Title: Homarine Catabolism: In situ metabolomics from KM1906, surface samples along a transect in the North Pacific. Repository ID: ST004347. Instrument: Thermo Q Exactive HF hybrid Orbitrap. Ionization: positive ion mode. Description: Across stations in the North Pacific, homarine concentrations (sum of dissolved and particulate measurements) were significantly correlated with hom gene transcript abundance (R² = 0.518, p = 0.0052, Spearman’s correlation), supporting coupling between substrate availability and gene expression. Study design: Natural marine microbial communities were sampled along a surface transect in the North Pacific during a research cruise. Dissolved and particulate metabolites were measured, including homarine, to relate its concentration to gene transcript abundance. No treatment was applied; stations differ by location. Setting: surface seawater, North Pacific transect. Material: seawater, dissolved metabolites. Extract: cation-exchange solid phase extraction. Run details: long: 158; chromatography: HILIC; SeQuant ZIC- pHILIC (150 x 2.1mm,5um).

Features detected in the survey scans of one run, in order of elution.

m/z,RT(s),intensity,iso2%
191.081,168,2.7e4,-
227.200,168,2.0e4,-
193.095,168,1.9e4,-
117.066,168,1.8e4,-
709.516,168,1.7e4,-
105.045,169,4.5e4,-
186.185,169,2.2e4,-
156.991,169,2.2e4,-
202.050,169,2.1e4,-
117.102,169,2.0e4,-
73.040,169,1.6e4,-
131.090,170,5.5e4,-
227.303,170,2.2e4,-
155.045,171,9.1e4,-
137.035,171,6.1e4,-
179.045,171,2.5e4,-
478.865,172,2.9e4,-
113.060,172,1.9e4,-
65.027,172,1.9e4,-
236.082,172,1.7e4,-
286.117,172,6.0e4,-
396.916,172,3.7e4,-
181.122,172,2.7e4,-
206.056,172,2.4e4,-
108.045,172,2.3e4,-
131.075,174,8.2e4,-
141.091,174,2.6e4,-
340.348,174,2.2e4,-
469.939,174,1.8e4,-
243.055,175,3.4e4,-
202.061,175,2.6e4,-
217.069,175,2.5e4,-
180.982,175,1.7e4,-
140.082,175,1.6e4,-
126.055,176,2.0e4,-
148.039,176,1.7e4,-
148.097,177,2.5e4,-
227.302,177,2.0e4,-
141.102,177,1.7e4,-
208.934,177,1.7e4,-
176.071,178,5.3e4,-
335.978,178,3.6e4,-
153.057,178,2.5e4,-
399.891,178,2.4e4,-
230.056,178,2.2e4,-
194.997,178,2.2e4,-
382.877,178,2.1e4,-
107.967,178,2.0e4,-
182.118,178,1.6e4,-
191.164,179,2.9e4,-
243.207,179,2.3e4,-
263.041,179,2.1e4,-
208.181,180,2.1e4,-
185.154,180,1.6e4,-
224.090,180,1.6e4,-
117.111,181,2.9e4,-
181.014,181,2.5e4,-
225.134,181,2.3e4,-
222.066,181,2.0e4,-
184.038,181,1.7e4,-
156.044,182,6.5e4,-
228.076,182,2.2e4,-
189.148,182,1.6e4,-
141.066,183,2.3e4,-
130.065,183,2.1e4,-
289.248,184,2.1e4,-
521.358,184,2.0e4,-
111.081,184,1.9e4,-
222.112,184,1.6e4,-
140.071,184,2.2e4,-
126.128,184,2.0e4,-
251.985,184,1.9e4,-
96.056,186,5.1e4,-
382.877,186,2.3e4,-
116.053,186,2.2e4,-
155.081,186,2.0e4,-
198.112,186,1.9e4,-
234.133,186,1.8e4,-
123.055,187,3.9e4,-
171.066,187,3.8e4,-
106.065,187,3.0e4,-
100.040,187,2.9e4,-
144.081,187,2.7e4,-
85.051,187,2.5e4,-
182.081,187,2.4e4,-
180.102,187,2.4e4,-
215.053,187,2.1e4,-
97.051,187,2.0e4,-
120.081,187,2.0e4,-
428.275,187,1.9e4,-
202.107,187,1.7e4,-
164.071,187,1.6e4,-
236.081,188,1.9e4,-
137.057,188,1.9e4,-
158.096,188,1.7e4,-
250.086,189,2.1e4,-
134.097,189,1.7e4,-
193.095,190,2.1e4,-
183.169,190,1.9e4,-
72.045,191,2.0e4,-
438.379,191,1.9e4,-
126.066,192,4.6e4,-
113.079,192,1.8e4,-
113.071,193,5.1e4,-
213.077,193,3.3e4,-
221.105,193,2.0e4,-
198.185,193,1.9e4,-
709.515,193,1.8e4,-
206.045,194,2.4e4,-
184.133,194,1.8e4,-
121.053,195,8.2e4,-
139.112,195,1.9e4,-
141.983,195,1.8e4,-
142.004,195,1.8e4,-
128.143,195,1.7e4,-
171.055,196,6.0e4,-
136.051,196,3.3e4,-
289.942,196,3.1e4,-
123.027,197,8.8e4,-
186.149,197,2.0e4,-
261.143,197,1.8e4,-
60.058,197,1.6e4,-
148.050,197,6.7e4,-
153.066,197,5.1e4,-
152.034,197,3.0e4,-
202.050,197,2.6e4,-
239.128,197,2.0e4,-
214.984,197,1.7e4,-
185.092,198,8.3e4,-
95.019,198,2.1e4,-
169.097,198,1.8e4,-
399.891,198,1.8e4,-
105.034,199,2.2e4,-
160.023,199,2.0e4,-
113.079,199,2.0e4,-
234.133,199,1.9e4,-
88.096,199,1.9e4,-
144.927,199,1.9e4,-
182.118,199,1.8e4,-
355.368,200,3.1e4,-
289.248,200,2.0e4,-
143.107,200,1.9e4,-
213.093,200,1.6e4,-
121.053,201,1.1e5,-
183.102,201,2.0e4,-
150.066,201,1.9e4,-
147.080,201,1.6e4,-
128.082,202,2.2e4,-
264.159,202,2.0e4,-
112.040,204,3.8e4,-
208.108,204,3.2e4,-
151.050,204,2.9e4,-
278.903,204,2.4e4,-
170.154,204,1.7e4,-
126.055,205,7.0e4,-
137.107,205,2.8e4,-
552.871,205,2.1e4,-
111.081,205,1.7e4,-
216.095,206,3.5e4,-
304.248,206,2.1e4,-
206.045,206,1.6e4,-
141.113,207,8.1e4,-
130.005,207,4.5e4,-
107.967,207,2.7e4,-
156.991,207,2.3e4,-
339.088,207,2.2e4,-
94.029,207,1.7e4,-
173.035,207,1.7e4,-
243.207,207,1.7e4,-
174.033,207,1.6e4,-
121.053,208,1.0e5,-
121.059,208,6.9e4,-
93.045,208,4.0e4,-
114.105,208,2.9e4,-
233.056,209,3.0e4,-
286.967,209,2.8e4,-
108.045,209,2.4e4,-
187.069,209,2.2e4,-
288.113,209,1.9e4,-
278.211,209,1.8e4,-
228.076,209,1.7e4,-
227.300,210,2.3e4,-
101.079,210,2.2e4,-
101.108,210,1.8e4,-
264.065,210,1.8e4,-
195.088,210,3.6e4,-
475.297,210,2.7e4,-
453.405,210,2.5e4,-
273.253,210,2.0e4,-
256.071,210,1.8e4,-
151.087,210,1.7e4,-
105.045,211,4.1e4,-
129.102,211,3.4e4,-
262.144,211,2.6e4,-
140.070,211,2.1e4,-
382.877,211,1.9e4,-
246.243,211,1.9e4,-
358.234,211,1.9e4,-
179.045,212,3.1e4,-
281.055,212,2.2e4,-
